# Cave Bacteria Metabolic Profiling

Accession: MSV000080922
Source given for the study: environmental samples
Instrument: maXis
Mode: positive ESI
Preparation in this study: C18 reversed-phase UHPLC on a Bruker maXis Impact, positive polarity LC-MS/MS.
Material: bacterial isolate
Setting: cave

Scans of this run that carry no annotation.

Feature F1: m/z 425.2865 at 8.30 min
<pre>
105.074 , 71
127.116 , 88
141.022 , 69
142.905 , 69
147.009 , 66
149.019 , 104
157.036 , 77
157.991 , 115
162.902 , 74
169.009 , 85
169.091 , 75
182.947 , 72
184.899 , 96
187.013 , 72
191.022 , 69
195.082 , 66
198.181 , 68
201.018 , 79
205.082 , 93
230.049 , 74
232.046 , 66
244.839 , 110
257.215 , 79
273.855 , 77
301.151 , 85
314.151 , 94
315.111 , 72
321.997 , 100
325.161 , 68
331.207 , 69
333.015 , 93
341.241 , 75
385.188 , 77
393.250 , 68
395.318 , 68
425.286 , 999
</pre>

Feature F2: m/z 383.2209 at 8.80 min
<pre>
93.070 , 393
97.101 , 368
99.964 , 474
100.074 , 424
100.955 , 406
104.989 , 456
105.072 , 381
111.114 , 824
114.089 , 381
127.113 , 399
135.119 , 705
142.112 , 381
142.943 , 350
146.915 , 356
149.128 , 737
155.086 , 356
163.147 , 387
186.217 , 550
214.251 , 350
219.120 , 418
226.209 , 356
228.220 , 362
253.125 , 462
260.178 , 399
263.120 , 412
283.200 , 406
298.147 , 506
299.184 , 362
322.313 , 418
335.216 , 468
336.360 , 406
338.342 , 356
340.356 , 399
354.094 , 393
381.283 , 574
383.226 , 999
</pre>

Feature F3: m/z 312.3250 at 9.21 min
<pre>
97.092 , 102
102.089 , 75
115.951 , 55
116.106 , 151
119.085 , 101
126.020 , 90
130.127 , 75
132.037 , 57
156.019 , 61
157.141 , 74
158.148 , 144
168.079 , 58
170.070 , 92
170.119 , 99
177.154 , 84
182.152 , 57
183.873 , 54
191.093 , 78
195.126 , 109
197.122 , 67
210.088 , 68
212.197 , 65
218.271 , 55
225.143 , 58
227.149 , 80
229.058 , 54
230.170 , 62
251.221 , 71
255.042 , 45
255.130 , 55
255.877 , 82
256.272 , 54
265.120 , 47
284.351 , 50
310.309 , 452
312.324 , 999
</pre>

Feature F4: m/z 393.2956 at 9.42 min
<pre>
98.975 , 47
124.079 , 48
135.129 , 58
140.143 , 43
146.022 , 56
148.890 , 45
149.023 , 999
150.026 , 316
151.027 , 85
161.065 , 44
163.031 , 43
164.114 , 51
167.032 , 54
167.036 , 51
167.990 , 47
168.033 , 46
184.890 , 38
187.064 , 48
194.222 , 44
195.107 , 61
203.046 , 69
206.119 , 44
215.178 , 38
223.102 , 44
233.125 , 47
244.176 , 44
281.174 , 91
295.305 , 42
306.271 , 65
309.077 , 48
315.227 , 39
322.271 , 48
327.218 , 41
349.340 , 41
391.275 , 42
393.297 , 264
</pre>

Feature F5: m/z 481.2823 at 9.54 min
<pre>
138.971 , 92
140.093 , 144
141.069 , 117
162.896 , 141
163.140 , 92
163.984 , 99
184.885 , 115
187.024 , 207
189.011 , 110
204.087 , 123
209.181 , 164
211.138 , 137
212.026 , 115
219.114 , 94
225.158 , 132
231.012 , 97
240.889 , 108
251.064 , 94
253.210 , 90
261.096 , 103
289.060 , 99
292.137 , 121
297.115 , 110
308.222 , 110
311.816 , 85
331.214 , 90
335.332 , 101
339.110 , 139
342.012 , 92
406.329 , 103
413.283 , 90
433.325 , 97
444.292 , 108
444.418 , 90
479.332 , 126
481.279 , 999
</pre>

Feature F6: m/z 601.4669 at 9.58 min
<pre>
77.059 , 32
81.069 , 55
101.072 , 40
158.960 , 36
162.911 , 33
164.848 , 33
168.038 , 32
177.125 , 34
190.902 , 43
199.075 , 40
219.097 , 34
233.138 , 37
263.175 , 39
263.256 , 38
268.112 , 81
284.808 , 36
293.126 , 42
315.040 , 38
329.242 , 39
331.837 , 36
353.193 , 33
355.187 , 42
357.799 , 32
372.237 , 40
401.122 , 34
405.397 , 33
411.196 , 32
417.939 , 34
432.361 , 36
464.876 , 43
489.252 , 34
519.316 , 35
521.910 , 40
541.365 , 32
597.806 , 33
601.465 , 999
</pre>

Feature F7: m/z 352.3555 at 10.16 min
<pre>
80.948 , 107
86.097 , 132
87.101 , 112
101.068 , 79
112.070 , 75
119.085 , 90
121.099 , 73
131.084 , 88
156.133 , 85
158.149 , 68
165.973 , 66
173.132 , 65
182.200 , 88
183.146 , 87
186.217 , 65
204.093 , 60
208.214 , 81
209.049 , 93
217.086 , 84
233.147 , 75
244.176 , 62
247.202 , 82
257.049 , 81
275.195 , 62
278.052 , 76
284.305 , 78
285.287 , 62
296.293 , 63
299.239 , 85
305.241 , 78
312.327 , 78
313.218 , 56
315.188 , 57
321.137 , 62
344.151 , 78
352.360 , 999
</pre>

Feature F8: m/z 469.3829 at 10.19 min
<pre>
80.947 , 92
85.098 , 126
90.976 , 98
107.960 , 101
123.118 , 119
131.047 , 124
138.905 , 82
143.076 , 100
145.027 , 100
162.909 , 197
174.035 , 113
203.106 , 90
208.903 , 82
228.082 , 84
229.073 , 96
275.024 , 88
275.261 , 122
299.188 , 86
301.061 , 103
309.060 , 126
329.166 , 94
343.230 , 130
345.192 , 86
366.788 , 84
383.278 , 101
397.745 , 98
422.441 , 136
423.304 , 94
427.299 , 92
441.406 , 101
443.141 , 107
456.305 , 119
466.528 , 176
467.373 , 92
467.540 , 90
469.381 , 999
</pre>

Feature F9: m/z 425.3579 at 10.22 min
<pre>
82.943 , 94
119.087 , 94
120.992 , 149
145.008 , 110
146.999 , 84
147.050 , 100
155.013 , 98
162.990 , 96
172.993 , 88
185.895 , 74
185.981 , 84
186.120 , 96
195.168 , 77
204.084 , 94
212.040 , 91
215.035 , 81
258.894 , 108
309.049 , 77
311.311 , 117
319.348 , 106
321.893 , 76
327.236 , 72
341.230 , 76
342.196 , 82
363.268 , 98
365.183 , 110
366.099 , 88
369.232 , 82
380.307 , 98
387.258 , 72
411.180 , 74
418.398 , 77
423.242 , 96
423.326 , 82
423.394 , 98
425.357 , 999
</pre>

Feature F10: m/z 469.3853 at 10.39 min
<pre>
101.076 , 88
135.004 , 93
137.133 , 83
147.011 , 86
174.104 , 95
175.086 , 98
180.987 , 110
182.952 , 100
190.097 , 100
190.912 , 93
193.152 , 112
200.156 , 113
204.133 , 115
215.076 , 84
241.158 , 83
242.072 , 105
247.158 , 89
263.201 , 86
267.069 , 101
271.168 , 84
273.875 , 86
277.138 , 81
299.126 , 81
314.998 , 110
315.195 , 84
317.146 , 105
327.234 , 115
329.148 , 89
343.221 , 170
345.229 , 93
373.239 , 89
375.250 , 148
467.270 , 83
467.332 , 83
467.532 , 96
469.389 , 999
</pre>

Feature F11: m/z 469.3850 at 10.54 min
<pre>
104.976 , 118
107.091 , 154
161.012 , 102
161.126 , 129
168.036 , 118
174.025 , 127
184.972 , 140
190.904 , 134
191.003 , 118
196.860 , 120
199.025 , 100
217.048 , 127
231.980 , 116
236.012 , 129
245.060 , 109
246.943 , 131
254.011 , 136
258.802 , 136
298.147 , 102
298.347 , 127
305.024 , 140
321.045 , 109
328.222 , 104
345.252 , 120
357.198 , 102
377.306 , 109
403.267 , 122
408.493 , 104
412.096 , 116
414.663 , 125
422.258 , 111
423.231 , 147
429.342 , 118
451.183 , 136
466.549 , 195
469.385 , 999
</pre>

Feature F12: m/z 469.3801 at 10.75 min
<pre>
104.966 , 114
107.968 , 121
122.141 , 103
131.000 , 101
137.140 , 97
158.957 , 108
162.980 , 121
172.129 , 103
188.910 , 95
190.900 , 88
194.018 , 115
198.865 , 84
204.085 , 112
205.006 , 101
235.054 , 99
246.110 , 93
254.037 , 86
255.084 , 86
287.171 , 229
288.176 , 93
289.108 , 84
297.163 , 114
299.199 , 99
315.196 , 156
325.969 , 92
326.866 , 121
332.982 , 106
341.201 , 92
343.223 , 105
356.260 , 99
387.928 , 88
449.394 , 95
466.547 , 147
467.348 , 86
467.529 , 92
469.382 , 999
</pre>

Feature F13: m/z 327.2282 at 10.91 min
<pre>
90.974 , 200
116.975 , 118
125.102 , 192
135.104 , 150
140.982 , 163
158.965 , 115
158.988 , 125
186.877 , 136
187.231 , 163
188.113 , 150
190.909 , 139
201.116 , 168
207.123 , 123
210.884 , 120
213.092 , 222
213.150 , 120
215.888 , 147
220.877 , 147
222.864 , 174
231.006 , 125
232.286 , 168
233.891 , 305
234.920 , 171
238.882 , 142
240.880 , 211
246.028 , 128
248.905 , 136
253.163 , 168
256.893 , 184
257.157 , 150
258.881 , 155
261.103 , 139
261.900 , 147
262.888 , 115
325.211 , 230
327.227 , 999
</pre>

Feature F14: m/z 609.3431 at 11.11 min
<pre>
107.967 , 101
118.970 , 89
177.048 , 94
190.021 , 93
202.014 , 77
206.891 , 76
208.984 , 81
211.029 , 89
218.072 , 93
274.095 , 106
284.148 , 89
298.151 , 72
309.019 , 99
315.040 , 106
316.977 , 74
325.129 , 93
325.186 , 91
343.234 , 79
344.233 , 83
380.982 , 72
384.323 , 86
386.989 , 76
394.091 , 72
405.296 , 94
425.122 , 72
430.195 , 77
439.080 , 94
454.202 , 88
473.396 , 108
539.296 , 108
549.322 , 94
551.276 , 77
561.380 , 84
607.388 , 88
607.523 , 91
609.336 , 999
</pre>

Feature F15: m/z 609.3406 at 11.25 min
<pre>
133.099 , 124
142.008 , 120
158.966 , 146
163.001 , 104
210.051 , 133
213.006 , 107
221.003 , 102
238.910 , 138
252.048 , 124
255.068 , 155
257.072 , 100
303.194 , 124
312.154 , 120
313.040 , 127
321.135 , 102
327.212 , 120
327.266 , 109
341.198 , 118
343.216 , 104
345.241 , 111
350.822 , 111
355.240 , 122
373.197 , 104
373.233 , 107
392.132 , 144
397.215 , 104
402.274 , 109
403.175 , 140
473.170 , 100
474.149 , 153
497.026 , 107
508.243 , 107
541.325 , 107
606.504 , 109
607.685 , 138
609.338 , 999
</pre>

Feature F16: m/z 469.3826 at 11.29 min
<pre>
95.085 , 119
133.083 , 170
147.997 , 121
158.959 , 119
166.025 , 109
189.003 , 137
195.961 , 121
215.076 , 130
224.965 , 128
226.964 , 128
230.249 , 133
235.027 , 182
235.085 , 119
246.075 , 123
259.128 , 126
269.097 , 135
294.951 , 109
313.131 , 123
315.185 , 119
329.232 , 133
334.239 , 123
341.139 , 140
343.177 , 135
345.226 , 137
355.266 , 154
373.205 , 112
382.218 , 142
408.963 , 126
423.321 , 175
427.191 , 121
441.173 , 112
452.167 , 142
466.288 , 144
467.241 , 116
467.337 , 112
469.383 , 999
</pre>

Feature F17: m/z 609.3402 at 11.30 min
<pre>
158.965 , 144
177.109 , 86
193.995 , 93
194.115 , 100
196.069 , 96
247.096 , 82
253.100 , 91
267.098 , 80
291.265 , 96
294.947 , 80
298.031 , 86
299.963 , 91
301.207 , 106
303.128 , 111
310.972 , 91
319.218 , 120
321.239 , 89
328.226 , 95
331.968 , 84
332.196 , 87
345.241 , 102
350.260 , 82
354.218 , 89
355.259 , 98
362.114 , 106
373.221 , 118
374.242 , 106
375.343 , 96
377.167 , 86
401.126 , 144
402.106 , 111
410.138 , 84
427.157 , 156
438.193 , 84
606.020 , 98
609.345 , 999
</pre>

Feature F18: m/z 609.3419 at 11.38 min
<pre>
146.911 , 98
147.017 , 118
150.037 , 91
162.917 , 113
172.109 , 127
173.080 , 104
176.069 , 116
191.001 , 87
211.200 , 107
217.081 , 96
221.011 , 96
241.044 , 93
255.058 , 87
269.101 , 85
272.995 , 91
288.139 , 91
327.226 , 98
328.216 , 87
328.969 , 113
329.239 , 94
336.978 , 91
357.090 , 94
369.173 , 85
372.242 , 91
374.235 , 94
378.961 , 96
388.112 , 100
389.245 , 98
401.668 , 94
408.080 , 100
439.185 , 105
472.226 , 96
489.069 , 91
565.504 , 89
606.413 , 102
609.341 , 999
</pre>

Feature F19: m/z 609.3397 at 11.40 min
<pre>
104.004 , 129
116.990 , 117
146.913 , 92
147.063 , 105
158.958 , 96
175.958 , 78
184.981 , 140
202.962 , 87
223.124 , 81
238.907 , 110
255.061 , 96
268.068 , 85
273.146 , 90
282.820 , 85
283.274 , 90
327.191 , 99
327.235 , 99
343.051 , 78
343.217 , 78
344.218 , 83
357.203 , 92
373.248 , 92
383.179 , 119
388.273 , 101
426.132 , 99
431.207 , 103
445.133 , 99
458.241 , 96
475.138 , 90
561.386 , 94
565.240 , 90
567.383 , 113
600.324 , 97
607.355 , 85
607.522 , 159
609.337 , 999
</pre>

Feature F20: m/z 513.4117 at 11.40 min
<pre>
90.975 , 135
103.117 , 159
107.967 , 170
151.013 , 116
158.963 , 154
163.006 , 137
170.969 , 140
173.078 , 154
174.995 , 143
179.051 , 140
203.915 , 132
207.112 , 183
211.102 , 180
213.018 , 175
214.014 , 135
214.750 , 137
228.242 , 140
232.102 , 154
237.064 , 175
245.064 , 159
256.292 , 186
257.262 , 140
264.170 , 151
283.260 , 280
339.156 , 124
343.233 , 189
345.234 , 129
379.282 , 145
405.795 , 180
422.746 , 121
427.192 , 140
428.174 , 132
445.208 , 121
475.363 , 127
511.507 , 264
513.415 , 999
</pre>

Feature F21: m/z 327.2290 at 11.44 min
<pre>
90.980 , 114
100.957 , 119
115.969 , 98
116.911 , 91
116.973 , 86
149.026 , 108
153.141 , 84
156.992 , 145
158.964 , 168
159.011 , 84
165.117 , 140
186.225 , 114
192.869 , 95
194.868 , 98
199.904 , 91
205.795 , 87
212.873 , 105
215.903 , 151
217.885 , 127
220.871 , 148
221.899 , 89
229.098 , 103
229.898 , 108
230.878 , 92
233.900 , 114
235.887 , 87
236.083 , 87
238.880 , 145
243.878 , 157
245.038 , 127
245.888 , 119
246.896 , 87
263.889 , 164
283.147 , 119
283.308 , 95
327.230 , 999
</pre>

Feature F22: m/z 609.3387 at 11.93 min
<pre>
90.980 , 120
113.078 , 103
133.988 , 112
158.973 , 97
203.061 , 78
226.019 , 83
240.973 , 92
246.075 , 89
274.106 , 81
301.210 , 117
323.050 , 99
325.223 , 83
326.048 , 92
337.039 , 97
339.053 , 78
343.209 , 80
345.234 , 85
372.215 , 94
373.213 , 131
397.227 , 87
401.270 , 80
427.156 , 96
441.320 , 81
461.143 , 90
472.991 , 81
473.161 , 81
473.414 , 81
495.348 , 83
564.384 , 90
564.479 , 80
579.386 , 108
606.396 , 85
607.303 , 149
607.336 , 122
607.680 , 89
609.340 , 999
</pre>

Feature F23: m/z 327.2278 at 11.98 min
<pre>
90.978 , 130
98.958 , 133
115.964 , 346
116.968 , 99
117.962 , 193
117.979 , 98
126.969 , 119
131.002 , 128
135.085 , 154
158.961 , 181
162.048 , 122
173.130 , 105
186.226 , 101
192.875 , 185
199.008 , 108
204.855 , 98
209.058 , 98
210.877 , 142
212.886 , 103
215.893 , 243
215.943 , 115
217.878 , 147
220.871 , 144
228.897 , 135
228.939 , 101
230.194 , 117
235.894 , 177
238.878 , 138
243.881 , 172
244.888 , 167
244.893 , 225
245.887 , 133
261.903 , 121
263.886 , 101
264.913 , 110
327.230 , 999
</pre>

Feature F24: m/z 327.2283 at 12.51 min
<pre>
90.976 , 164
98.959 , 93
115.965 , 102
116.971 , 137
117.962 , 88
118.963 , 90
126.970 , 91
156.803 , 111
158.968 , 103
185.903 , 83
192.877 , 93
199.095 , 80
202.873 , 94
204.866 , 151
210.879 , 82
212.874 , 110
215.887 , 204
220.865 , 94
228.891 , 218
230.867 , 111
231.896 , 90
233.904 , 127
234.138 , 100
234.892 , 162
235.895 , 88
236.894 , 117
239.871 , 90
240.874 , 184
243.888 , 94
245.894 , 85
246.882 , 100
251.911 , 236
265.894 , 94
274.929 , 93
325.200 , 102
327.226 , 999
</pre>

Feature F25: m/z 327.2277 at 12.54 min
<pre>
90.973 , 107
104.007 , 97
115.962 , 132
116.970 , 119
120.975 , 137
128.056 , 112
128.956 , 118
149.133 , 111
152.998 , 98
171.147 , 132
174.865 , 105
186.106 , 105
190.141 , 116
190.904 , 97
192.880 , 195
201.895 , 109
210.886 , 263
212.881 , 97
214.884 , 102
215.096 , 112
215.890 , 140
217.881 , 123
220.867 , 198
228.892 , 112
230.864 , 293
233.902 , 198
240.872 , 116
243.880 , 139
245.880 , 97
251.906 , 119
253.027 , 130
261.074 , 98
262.904 , 114
263.884 , 162
284.975 , 100
327.228 , 999
</pre>

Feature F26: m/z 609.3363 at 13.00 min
<pre>
129.102 , 65
146.913 , 59
152.016 , 80
158.963 , 88
161.128 , 95
181.948 , 71
191.899 , 92
198.983 , 89
216.916 , 89
217.091 , 76
232.980 , 72
233.020 , 56
236.155 , 73
259.131 , 73
269.031 , 65
272.095 , 76
279.077 , 60
297.091 , 77
327.254 , 92
339.201 , 73
341.190 , 68
360.319 , 72
373.230 , 136
381.223 , 68
428.143 , 65
429.243 , 64
447.398 , 75
453.220 , 71
454.223 , 63
473.141 , 65
529.010 , 84
565.427 , 59
606.400 , 63
606.557 , 88
607.328 , 120
609.336 , 999
</pre>

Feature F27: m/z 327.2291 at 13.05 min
<pre>
95.085 , 105
98.967 , 114
115.972 , 97
116.971 , 81
118.966 , 127
120.087 , 101
158.967 , 117
177.056 , 79
186.215 , 92
187.873 , 141
192.873 , 87
192.901 , 87
202.865 , 130
210.886 , 224
211.127 , 79
212.885 , 98
215.890 , 130
216.893 , 171
217.886 , 128
219.904 , 82
220.869 , 320
222.862 , 101
228.895 , 140
230.863 , 220
230.901 , 124
231.862 , 86
237.901 , 95
238.887 , 133
239.897 , 124
240.883 , 84
243.898 , 81
261.899 , 113
271.201 , 89
325.218 , 141
325.325 , 100
327.230 , 999
</pre>

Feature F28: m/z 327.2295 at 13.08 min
<pre>
90.977 , 103
98.962 , 128
100.084 , 110
115.962 , 243
116.968 , 197
117.955 , 112
117.979 , 103
130.961 , 117
147.077 , 105
158.966 , 145
174.863 , 103
184.986 , 122
186.220 , 106
189.994 , 112
192.872 , 140
202.872 , 130
205.918 , 101
210.883 , 309
212.888 , 96
215.886 , 360
216.893 , 106
220.860 , 96
220.885 , 103
222.859 , 200
228.900 , 130
233.901 , 121
234.911 , 99
238.882 , 303
245.874 , 105
248.934 , 110
251.912 , 103
257.148 , 110
262.881 , 114
265.891 , 133
325.218 , 119
327.229 , 999
</pre>

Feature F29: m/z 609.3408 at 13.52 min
<pre>
132.987 , 65
148.975 , 64
163.001 , 59
170.970 , 78
181.156 , 89
184.897 , 64
185.995 , 87
217.081 , 78
226.081 , 64
226.943 , 64
251.109 , 68
258.000 , 70
259.100 , 67
277.986 , 72
288.045 , 67
290.066 , 73
295.162 , 61
305.128 , 70
308.883 , 78
311.323 , 89
312.038 , 63
319.182 , 78
325.205 , 70
327.230 , 70
336.066 , 67
339.203 , 60
342.215 , 70
371.157 , 82
373.220 , 73
402.138 , 81
446.295 , 107
515.289 , 68
567.145 , 68
588.416 , 69
606.372 , 59
609.340 , 999
</pre>

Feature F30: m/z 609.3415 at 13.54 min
<pre>
146.919 , 75
158.959 , 70
162.998 , 83
211.101 , 69
222.999 , 118
236.997 , 74
256.072 , 72
269.035 , 83
275.199 , 80
282.849 , 101
289.223 , 96
305.257 , 106
307.132 , 96
325.266 , 72
327.230 , 82
338.172 , 85
343.202 , 108
343.235 , 70
365.223 , 75
373.228 , 70
376.206 , 78
382.000 , 74
387.165 , 108
389.217 , 75
392.215 , 113
399.099 , 78
428.211 , 72
443.075 , 72
467.185 , 70
473.159 , 95
476.937 , 70
507.495 , 96
524.249 , 75
526.810 , 77
607.363 , 77
609.339 , 999
</pre>

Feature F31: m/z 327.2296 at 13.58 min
<pre>
90.977 , 121
98.962 , 107
115.961 , 167
116.973 , 200
117.957 , 162
133.095 , 128
158.970 , 205
192.869 , 100
195.891 , 98
201.126 , 112
202.863 , 95
203.899 , 111
210.879 , 186
214.256 , 102
215.890 , 279
217.884 , 137
220.868 , 156
230.892 , 244
232.859 , 98
233.898 , 202
235.891 , 121
238.882 , 98
243.895 , 130
245.032 , 100
246.900 , 125
249.163 , 97
253.901 , 104
258.873 , 209
261.078 , 102
261.898 , 165
263.876 , 119
280.102 , 98
281.924 , 119
323.727 , 97
325.205 , 111
327.228 , 999
</pre>
